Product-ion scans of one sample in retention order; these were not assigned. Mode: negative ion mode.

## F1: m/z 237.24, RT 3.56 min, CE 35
104.04	5
108.45	5
130.36	12
132.41	32
141.62	6
152.47	35
166.35	6
172.52	7
176.31	18
179.88	9
188.27	7
192.37	13
196.31	21
196.86	8
200.56	8
208.42	13
216.36	100
218.29	16
237.24	6

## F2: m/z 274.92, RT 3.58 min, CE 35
110.52	8
112.18	6
120.45	19
126.32	8
128.38	13
142.39	16
170.30	23
178.45	5
180.35	14
186.23	10
190.42	5
194.03	8
206.38	6
210.27	15
211.11	7
214.26	23
228.47	12
230.42	27
232.28	15
234.36	27
236.16	6
246.23	6
254.30	100
256.37	9
256.91	5

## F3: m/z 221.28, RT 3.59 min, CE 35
112.14	5
116.30	17
128.30	9
132.14	17
136.38	38
154.30	100
156.14	8
156.74	12
164.43	7
173.16	10
174.78	7
176.43	34
180.31	32
182.39	7
192.21	29
200.21	37
202.59	19

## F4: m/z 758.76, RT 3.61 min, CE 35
320.63	23
332.44	36
346.34	34
348.44	37
354.39	38
356.46	25
368.39	22
372.55	26
374.65	40
376.45	33
392.40	28
410.40	23
421.47	23
422.39	23
426.35	28
490.44	22
502.57	33
506.48	22
512.38	30
514.55	22
516.49	22
532.56	26
534.41	29
546.39	40
552.59	100
554.44	42
574.52	36
594.53	33
612.81	31
658.59	82
678.76	32
698.60	23
718.60	34
738.66	58
740.65	39
758.70	95

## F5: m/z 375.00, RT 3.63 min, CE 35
160.24	9
178.22	5
184.23	4
186.30	8
198.46	10
204.32	18
210.37	10
220.89	4
222.14	26
226.32	8
246.46	7
248.48	19
254.19	7
266.54	10
270.46	19
274.23	18
286.45	8
288.30	15
294.35	13
302.56	9
304.27	5
306.39	22
310.31	21
314.32	82
328.50	9
330.37	15
334.50	95
336.42	10
346.33	8
354.39	100
356.21	29

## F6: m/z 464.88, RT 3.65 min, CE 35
186.34	14
224.21	8
248.33	8
294.55	16
298.42	24
300.52	100
301.62	8
302.21	8
304.56	16
308.74	16
309.96	43
312.41	29
314.64	28
316.65	18
318.29	26
320.48	55
322.66	20
324.60	13
338.16	22
340.37	68
344.48	11
356.38	46
360.45	28
364.40	17
378.22	21
380.37	25
381.04	14
384.37	67
396.53	13
400.13	13
404.39	46
416.55	39
424.53	21
426.27	11
444.52	20
446.45	16

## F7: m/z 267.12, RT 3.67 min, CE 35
112.20	12
118.35	14
158.35	14
162.12	11
162.95	12
166.17	4
178.75	26
182.29	47
184.20	16
198.19	17
198.66	9
202.35	16
204.47	10
216.44	49
220.66	26
221.11	14
222.62	20
226.26	39
228.37	10
238.38	28
246.38	100
248.32	27

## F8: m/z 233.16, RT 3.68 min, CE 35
186.55	4
192.24	9
204.45	14
214.33	100
233.35	17

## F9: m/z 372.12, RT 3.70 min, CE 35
112.12	8
156.36	9
171.36	8
227.30	7
243.28	4
267.50	21
287.79	8
291.33	8
299.94	7
303.28	8
305.57	6
311.23	8
317.52	4
325.60	9
327.42	7
331.42	29
351.37	11
353.27	100
356.43	5

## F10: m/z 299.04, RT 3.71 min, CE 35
130.08	19
148.44	17
154.32	43
155.08	9
164.22	15
168.24	24
170.34	16
174.38	22
186.09	16
190.41	23
194.35	26
196.44	100
210.21	8
214.33	42
216.25	9
218.33	35
224.10	5
232.21	17
234.21	29
238.44	70
258.06	8
258.50	28
270.31	26
278.41	65
280.63	12
296.34	12
299.35	28

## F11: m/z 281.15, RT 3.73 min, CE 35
132.32	8
144.33	9
148.32	11
156.41	21
168.25	12
174.65	21
176.48	27
180.59	7
192.30	12
194.18	5
196.46	37
200.45	11
216.28	34
218.17	8
220.32	19
224.54	7
232.35	20
234.24	47
240.35	57
260.32	100

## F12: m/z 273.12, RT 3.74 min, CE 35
100.03	6
128.62	7
142.40	37
148.10	10
156.12	5
162.35	8
164.24	18
168.33	60
170.28	86
172.13	4
180.27	26
186.20	4
188.06	6
188.42	11
192.22	10
198.42	7
202.44	5
204.22	41
206.52	9
206.88	5
208.20	74
212.20	8
212.87	16
213.98	29
214.36	5
226.17	18
228.32	48
232.23	100
244.19	33
252.31	44
254.24	12

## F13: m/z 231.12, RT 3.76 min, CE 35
116.30	11
132.26	8
138.62	7
140.24	18
142.16	14
156.38	19
162.34	17
166.35	15
170.29	11
172.91	6
182.38	19
184.39	65
186.49	24
190.45	33
202.56	18
210.41	100
211.40	12

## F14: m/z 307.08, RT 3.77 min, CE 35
121.97	4
132.27	33
146.35	28
148.16	6
152.46	36
162.00	5
174.31	21
182.41	26
190.24	5
192.61	26
198.96	4
202.28	43
206.22	8
214.38	96
216.34	24
220.47	36
222.40	25
238.31	37
240.14	15
242.45	57
246.46	38
266.34	100
286.41	74

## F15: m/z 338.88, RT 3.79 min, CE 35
120.13	5
162.56	22
163.26	10
164.74	18
183.21	8
186.38	8
194.41	11
198.03	4
214.32	19
230.29	9
232.44	19
234.49	10
250.34	14
252.36	10
254.52	8
270.60	8
278.50	19
292.35	8
298.25	94
318.48	100
320.55	17

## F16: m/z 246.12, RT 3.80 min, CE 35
155.27	14
199.48	100

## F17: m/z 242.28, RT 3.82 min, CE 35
117.39	6
133.41	10
155.35	7
156.39	5
178.44	7
180.46	100
181.42	5
181.94	5
183.59	9
197.39	5
198.29	5
221.69	19
224.27	8
242.36	18

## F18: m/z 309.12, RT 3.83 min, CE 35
135.33	19
140.93	5
144.34	6
182.41	13
196.39	12
204.40	100
208.21	6
216.28	5
218.25	11
220.34	10
222.51	13
224.41	39
228.39	17
240.36	7
248.64	32
260.36	6
268.24	13
289.02	14
290.35	12

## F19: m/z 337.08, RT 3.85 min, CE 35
118.26	28
162.37	8
163.23	13
179.95	4
182.60	8
186.34	9
192.69	20
204.32	12
212.27	8
214.28	16
230.13	10
232.45	47
234.37	14
248.24	8
252.41	13
256.39	14
268.38	11
270.18	10
272.52	8
274.26	5
276.48	29
292.24	11
296.50	26
298.31	7
316.35	100
318.37	22

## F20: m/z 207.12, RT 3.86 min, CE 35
102.20	6
118.27	30
134.16	4
146.27	14
158.46	8
162.34	100
163.20	5
166.21	15
178.18	13
186.36	13

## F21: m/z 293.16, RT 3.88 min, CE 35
136.24	7
144.36	8
184.36	6
188.16	6
191.35	8
192.44	28
204.21	4
208.36	7
220.54	4
228.78	8
232.39	12
235.55	8
244.42	14
248.44	6
252.41	26
272.27	29
274.26	100

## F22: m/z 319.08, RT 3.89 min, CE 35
138.55	15
144.50	26
162.43	29
170.19	11
174.41	11
178.45	20
182.18	4
186.53	11
192.55	11
194.44	31
197.18	13
202.41	29
206.21	14
214.44	42
232.23	5
236.32	42
250.26	9
252.26	4
254.52	42
256.66	56
258.43	29
270.28	7
274.37	12
278.32	18
290.29	11
298.35	100
299.18	12
300.33	11
300.68	29
303.20	10

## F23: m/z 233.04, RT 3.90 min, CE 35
148.39	6
166.27	9
184.92	6
186.48	28
188.36	5
192.64	9
204.32	14
212.37	14
214.30	100

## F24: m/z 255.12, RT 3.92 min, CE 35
129.94	21
132.01	5
142.36	44
150.16	11
150.74	7
152.30	6
154.96	26
158.02	18
162.56	12
163.99	5
166.29	20
170.44	100
172.18	5
190.14	12
192.84	12
194.57	33
206.40	28
208.18	21
209.06	6
210.55	40
214.41	23
234.29	82
236.37	9
255.12	26

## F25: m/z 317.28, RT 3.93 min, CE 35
136.38	17
172.10	5
181.49	54
192.51	23
196.49	56
202.26	5
212.31	15
214.26	18
232.40	27
236.45	14
238.43	100
248.51	21
252.53	12
256.14	8
256.57	10
270.55	36
272.60	12
276.32	48
296.31	19
298.21	56
300.58	51
317.57	19

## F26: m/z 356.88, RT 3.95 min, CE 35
162.16	1
180.12	1
192.57	5
193.21	1
204.64	2
232.45	3
248.26	2
256.53	1
292.15	5
296.39	2
298.27	2
308.50	1
310.43	2
312.48	3
316.43	14
318.35	2
336.43	9
356.51	100

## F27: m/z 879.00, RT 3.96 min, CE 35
332.62	27
334.36	43
336.43	50
342.36	100
368.47	62
370.42	25
376.56	38
392.40	45
420.60	35
428.35	32
436.44	52
444.36	35
456.64	43
490.37	25
494.59	27
496.40	50
500.28	45
502.44	60
532.49	30
534.60	45
538.62	40
544.40	32
552.60	30
558.55	32
594.66	35
614.64	60
626.38	25
654.84	38
664.75	75
674.63	52
698.74	60
734.74	48
798.80	48
840.77	27
858.63	60
878.73	75

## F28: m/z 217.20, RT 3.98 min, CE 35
112.40	24
126.37	26
128.40	67
132.35	49
136.34	14
148.29	37
152.39	100
153.27	10
156.26	54
170.41	23
170.98	10
171.52	10
172.23	38
176.33	31
188.22	49
196.24	70

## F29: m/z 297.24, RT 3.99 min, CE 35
112.51	36
152.28	22
155.05	30
156.32	19
162.78	23
164.42	12
168.34	59
170.49	27
174.25	12
192.26	23
204.23	24
212.26	27
228.41	49
232.30	73
234.84	8
236.40	23
248.39	46
256.13	59
276.42	81
278.57	100

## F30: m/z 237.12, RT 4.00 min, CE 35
130.51	11
132.37	6
134.41	9
152.42	32
156.31	5
170.38	9
188.26	23
192.24	9
196.38	48
200.40	16
208.59	42
216.31	100

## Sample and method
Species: Mus musculus
Mass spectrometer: ABI Sciex 5500 QTrap
Preparation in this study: Lens homogenized in PBS, chloroform/methanol extraction with NaCl phase separation, dried organic phase reconstituted in chloroform/methanol; reversed-phase C18 LC, negative mode on ABI Sciex 5500 QTrap (EMS with IDA, precursor scans).
Time: embryonic day 18.5
Method: EMS with IDA, negative mode, C18
Material: embryonic eye lens
Genotype: Gpx4 knockout
This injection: chromatography: Reversed phase; Thermo Accucore C18 (100 x 4.6mm, 2um)
Data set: Deficiency in glutathione peroxidase 4 (GPX4) results in abnormal lens development and newborn cataract
